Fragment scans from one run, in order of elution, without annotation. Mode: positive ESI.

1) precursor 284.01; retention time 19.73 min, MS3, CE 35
     Ion m/z    Rel. Int.
-------------------------
      151.92          999
      168.95           24

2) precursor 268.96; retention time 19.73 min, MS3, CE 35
     Ion m/z    Rel. Int.
-------------------------
      136.96          999

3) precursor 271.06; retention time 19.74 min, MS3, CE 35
     Ion m/z    Rel. Int.
-------------------------
      116.20           97
      136.85          999
      138.00          458
      139.07          526
      154.85           97

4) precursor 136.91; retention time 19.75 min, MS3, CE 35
     Ion m/z    Rel. Int.
-------------------------
      122.40          999

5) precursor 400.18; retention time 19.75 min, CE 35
     Ion m/z    Rel. Int.
-------------------------
      132.01          570
      137.06          106
      268.96          999
      301.04           77
      383.48           39

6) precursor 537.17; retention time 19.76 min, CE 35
     Ion m/z    Rel. Int.
-------------------------
      268.98          816
      269.99          999
      271.06          866
      401.03           33
      402.06           50
      402.98           69
      404.66           74
      407.15           33
      503.07           21

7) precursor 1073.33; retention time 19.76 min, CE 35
     Ion m/z    Rel. Int.
-------------------------
      537.14          526
      725.25          949
      832.77          126
     1073.34          999

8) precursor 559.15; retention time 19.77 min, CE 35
     Ion m/z    Rel. Int.
-------------------------
      158.91           23
      291.08          999

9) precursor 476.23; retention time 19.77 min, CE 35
     Ion m/z    Rel. Int.
-------------------------
      146.81           48
      165.05           71
      182.94          999
      344.36           42
      345.00          182

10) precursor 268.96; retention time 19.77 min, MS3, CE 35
     Ion m/z    Rel. Int.
-------------------------
      137.00          999

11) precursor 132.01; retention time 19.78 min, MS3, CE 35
     Ion m/z    Rel. Int.
-------------------------
       77.27          185
       89.97          999
      101.69          108
      114.14           91

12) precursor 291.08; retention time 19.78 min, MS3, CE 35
     Ion m/z    Rel. Int.
-------------------------
      158.96          999

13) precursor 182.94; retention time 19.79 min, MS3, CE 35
     Ion m/z    Rel. Int.
-------------------------
       83.12           31
      128.71           68
      146.95          451
      164.97          999

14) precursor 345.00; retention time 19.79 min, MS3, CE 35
     Ion m/z    Rel. Int.
-------------------------
      183.00          999
      208.39          153

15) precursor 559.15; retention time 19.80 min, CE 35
     Ion m/z    Rel. Int.
-------------------------
      159.06           24
      291.06          999

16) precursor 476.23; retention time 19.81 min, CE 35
     Ion m/z    Rel. Int.
-------------------------
      146.94           70
      164.90           75
      183.03          999
      344.30           43
      345.02          273

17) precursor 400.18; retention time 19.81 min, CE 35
     Ion m/z    Rel. Int.
-------------------------
      131.95          522
      133.00          114
      136.94          134
      138.14           21
      181.78           23
      196.97           38
      199.30           25
      204.09           48
      245.22           60
      255.01           23
      269.10          999
      270.04          641
      288.39           22
      319.18          125
      371.98          161
      379.80           98
      383.44          275

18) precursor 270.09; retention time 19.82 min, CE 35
     Ion m/z    Rel. Int.
-------------------------
      136.98          888
      138.04          999
      155.02           29
      252.13           23

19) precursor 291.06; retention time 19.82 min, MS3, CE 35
     Ion m/z    Rel. Int.
-------------------------
      158.91          999

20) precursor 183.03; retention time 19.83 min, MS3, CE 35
     Ion m/z    Rel. Int.
-------------------------
       91.01          141
      128.91           52
      146.93          405
      164.99          999

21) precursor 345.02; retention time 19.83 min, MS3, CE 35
     Ion m/z    Rel. Int.
-------------------------
       97.15          173
      183.18          999

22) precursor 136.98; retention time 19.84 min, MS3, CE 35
     Ion m/z    Rel. Int.
-------------------------
      119.19          999

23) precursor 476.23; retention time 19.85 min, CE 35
     Ion m/z    Rel. Int.
-------------------------
      146.92           21
      164.96           58
      182.93          999
      344.76          312

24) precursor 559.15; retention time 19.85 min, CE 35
     Ion m/z    Rel. Int.
-------------------------
      158.97           22
      291.09          999

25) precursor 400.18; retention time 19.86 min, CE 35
     Ion m/z    Rel. Int.
-------------------------
      131.90          401
      133.10          153
      136.97          101
      171.39           92
      205.07          107
      246.88           52
      268.99          428
      270.07          999
      283.05           96

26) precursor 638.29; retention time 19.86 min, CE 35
     Ion m/z    Rel. Int.
-------------------------
      183.03          604
      324.74          108
      344.81          999
      367.22           20
      369.45           28
      506.92          534
      572.55           21
      591.09           20
      592.26           36
      606.52           56

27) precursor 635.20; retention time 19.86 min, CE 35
     Ion m/z    Rel. Int.
-------------------------
      367.16          999

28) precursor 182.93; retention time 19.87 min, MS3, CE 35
     Ion m/z    Rel. Int.
-------------------------
       69.05           26
      128.91           90
      146.82          255
      165.04          999

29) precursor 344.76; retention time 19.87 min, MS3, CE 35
     Ion m/z    Rel. Int.
-------------------------
      125.65          486
      183.10          553
      272.39          999

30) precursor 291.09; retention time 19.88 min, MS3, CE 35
     Ion m/z    Rel. Int.
-------------------------
      159.01          999

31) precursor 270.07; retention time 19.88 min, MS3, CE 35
     Ion m/z    Rel. Int.
-------------------------
      136.86          155
      138.00          999
      185.66          223

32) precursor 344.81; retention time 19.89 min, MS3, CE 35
     Ion m/z    Rel. Int.
-------------------------
      164.95          496
      275.06          999

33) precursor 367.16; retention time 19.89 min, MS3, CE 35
     Ion m/z    Rel. Int.
-------------------------
      205.11          999

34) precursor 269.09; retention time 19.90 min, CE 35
     Ion m/z    Rel. Int.
-------------------------
      136.94          999

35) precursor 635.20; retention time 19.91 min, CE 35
     Ion m/z    Rel. Int.
-------------------------
      367.26          999

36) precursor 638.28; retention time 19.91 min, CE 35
     Ion m/z    Rel. Int.
-------------------------
      182.97          273
      212.59           24
      226.23           40
      344.80          999
      369.28          104
      370.26           45
      406.23           33
      488.79           44
      506.88          534
      553.44           24
      598.12          128
      629.55           45

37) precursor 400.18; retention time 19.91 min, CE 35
     Ion m/z    Rel. Int.
-------------------------
      132.17           70
      252.20           63
      268.48           91
      269.11          252
      270.00          999
      355.03           42
      360.10          126

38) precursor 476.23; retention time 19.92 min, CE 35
     Ion m/z    Rel. Int.
-------------------------
      146.95          100
      147.73           45
      165.08           46
      166.13           40
      182.89          999
      184.00          534
      345.06          206
      346.00          225
      349.35           29
      461.73           23

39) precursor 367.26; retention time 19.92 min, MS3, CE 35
     Ion m/z    Rel. Int.
-------------------------
      205.01          999

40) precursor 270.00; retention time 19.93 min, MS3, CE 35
     Ion m/z    Rel. Int.
-------------------------
      136.98          189
      137.95          999

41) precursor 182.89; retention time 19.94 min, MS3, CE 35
     Ion m/z    Rel. Int.
-------------------------
      110.93          117
      129.16          201
      146.87          219
      165.08          999

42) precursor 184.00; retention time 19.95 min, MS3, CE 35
     Ion m/z    Rel. Int.
-------------------------
      148.08          281
      167.68          999

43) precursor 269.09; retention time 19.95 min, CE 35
     Ion m/z    Rel. Int.
-------------------------
      136.94          999

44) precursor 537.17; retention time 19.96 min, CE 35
     Ion m/z    Rel. Int.
-------------------------
      268.98          999
      404.65           56
      467.17           52
      519.48           26
      527.85           25

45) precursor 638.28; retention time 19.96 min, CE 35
     Ion m/z    Rel. Int.
-------------------------
      183.03          638
      290.71           43
      324.98           77
      344.50          399
      345.10          999
      368.21           21
      369.87          104
      406.25           28
      470.82           38
      488.39           22
      504.87           29
      506.20           60
      506.97          488
      574.17           22
      606.34          128
      620.57           43
      621.52           29

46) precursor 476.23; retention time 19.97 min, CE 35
     Ion m/z    Rel. Int.
-------------------------
      146.67          155
      166.23           63
      182.98          999
      183.92          393
      344.82          208
      345.97          397
      422.30          118
      459.25           64

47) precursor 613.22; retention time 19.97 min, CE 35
     Ion m/z    Rel. Int.
-------------------------
      245.12          152
      269.04          803
      404.37          465
      432.21          219
      437.65          999
      466.20          155
      484.12          429
      485.37          594
      557.90          334
      577.47          544

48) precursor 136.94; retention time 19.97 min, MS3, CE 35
     Ion m/z    Rel. Int.
-------------------------
      109.91          617
      119.08          999

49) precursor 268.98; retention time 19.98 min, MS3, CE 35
     Ion m/z    Rel. Int.
-------------------------
      137.01          999
      195.23           33

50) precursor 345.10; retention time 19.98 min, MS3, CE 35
     Ion m/z    Rel. Int.
-------------------------
      183.09          999
      324.91          666

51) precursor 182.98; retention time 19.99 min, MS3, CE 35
     Ion m/z    Rel. Int.
-------------------------
       70.07           87
      147.00          429
      165.03          999

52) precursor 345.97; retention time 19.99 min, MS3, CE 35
     Ion m/z    Rel. Int.
-------------------------
      281.25          999

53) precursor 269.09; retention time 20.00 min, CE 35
     Ion m/z    Rel. Int.
-------------------------
      136.89          999

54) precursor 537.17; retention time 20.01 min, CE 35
     Ion m/z    Rel. Int.
-------------------------
      268.89          999
      401.03           57
      404.76           56

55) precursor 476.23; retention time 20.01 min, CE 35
     Ion m/z    Rel. Int.
-------------------------
      146.92           41
      165.01          137
      165.98           82
      182.96          999
      184.03          410
      344.76          110
      345.50           36
      346.12          133
      348.16           44
      412.54           26
      431.31           36

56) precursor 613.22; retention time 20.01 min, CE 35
     Ion m/z    Rel. Int.
-------------------------
      269.08          471
      405.00          232
      411.34           87
      481.21           38
      484.18           76
      541.88          790
      566.65          865
      567.45          435
      586.01          182
      594.60          999

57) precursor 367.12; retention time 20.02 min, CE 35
     Ion m/z    Rel. Int.
-------------------------
      205.10          999

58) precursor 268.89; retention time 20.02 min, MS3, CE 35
     Ion m/z    Rel. Int.
-------------------------
      137.06          999

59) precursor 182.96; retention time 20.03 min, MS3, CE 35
     Ion m/z    Rel. Int.
-------------------------
      110.96           76
      128.90           99
      146.95           53
      164.98          999

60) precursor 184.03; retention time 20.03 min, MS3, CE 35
     Ion m/z    Rel. Int.
-------------------------
       91.20          119
      130.09           58
      147.76          282
      165.92          999

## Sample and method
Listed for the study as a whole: food metagenome, blank sample
MS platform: LTQ-FT (Thermo Fisher Scientific)
This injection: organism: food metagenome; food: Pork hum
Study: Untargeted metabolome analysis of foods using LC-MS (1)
